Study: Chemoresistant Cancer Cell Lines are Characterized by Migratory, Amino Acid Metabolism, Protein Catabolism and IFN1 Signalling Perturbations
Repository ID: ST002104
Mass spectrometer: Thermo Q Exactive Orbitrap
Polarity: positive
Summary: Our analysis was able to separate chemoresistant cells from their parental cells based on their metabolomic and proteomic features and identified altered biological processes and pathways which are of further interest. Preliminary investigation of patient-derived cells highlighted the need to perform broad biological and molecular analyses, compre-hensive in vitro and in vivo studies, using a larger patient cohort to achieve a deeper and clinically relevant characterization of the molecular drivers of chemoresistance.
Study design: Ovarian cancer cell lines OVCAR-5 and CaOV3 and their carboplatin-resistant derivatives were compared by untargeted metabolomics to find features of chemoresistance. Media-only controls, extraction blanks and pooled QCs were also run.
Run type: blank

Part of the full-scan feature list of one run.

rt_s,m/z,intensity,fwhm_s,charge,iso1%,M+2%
433,240.794,5.7e5,12,-,-,-
434,702.497,6.8e5,8,-,-,-
434,103.950,4.9e5,9,-,-,-
434,456.354,4.5e5,5,-,-,-
435,146.996,1.2e6,12,-,-,-
435,348.773,9.6e5,45,-,-,-
435,114.091,5.3e5,29,-,-,-
435,139.050,4.4e5,8,-,-,-
435,212.033,3.5e5,5,-,-,-
436,146.964,7.5e5,9,-,-,-
437,300.204,1.3e6,17,-,-,-
437,424.742,8.6e5,23,-,-,-
437,419.056,5.4e5,15,-,-,-
438,144.958,1.3e6,19,-,-,-
438,133.960,4.3e5,6,-,-,-
439,213.123,4.1e5,12,-,-,-
440,418.776,3.9e5,18,-,-,-
441,146.956,5.6e5,14,-,-,-
441,250.118,5.1e5,26,-,-,-
442,171.149,6.3e5,24,-,-,-
442,217.107,5.0e5,10,-,-,-
442,142.086,4.3e5,6,-,-,-
442,188.128,4.0e5,5,-,-,-
443,289.097,4.0e5,5,-,-,-
443,405.199,6.1e5,15,-,-,-
443,223.096,4.5e5,16,-,-,-
444,123.055,8.0e5,25,-,-,-
444,145.011,5.0e5,5,-,-,-
444,303.968,4.1e5,12,-,-,-
445,146.961,8.3e5,7,-,-,-
445,240.794,6.5e5,10,-,-,-
445,300.706,4.4e5,17,-,-,-
446,116.071,5.8e5,17,-,-,-
447,326.823,5.7e5,11,-,-,-
447,147.076,4.0e5,6,-,-,-
448,139.050,5.4e5,9,-,-,-
449,505.712,8.2e5,22,-,-,-
449,419.773,6.5e5,14,-,-,-
449,513.676,5.1e5,9,-,-,-
449,128.071,5.1e5,15,-,-,-
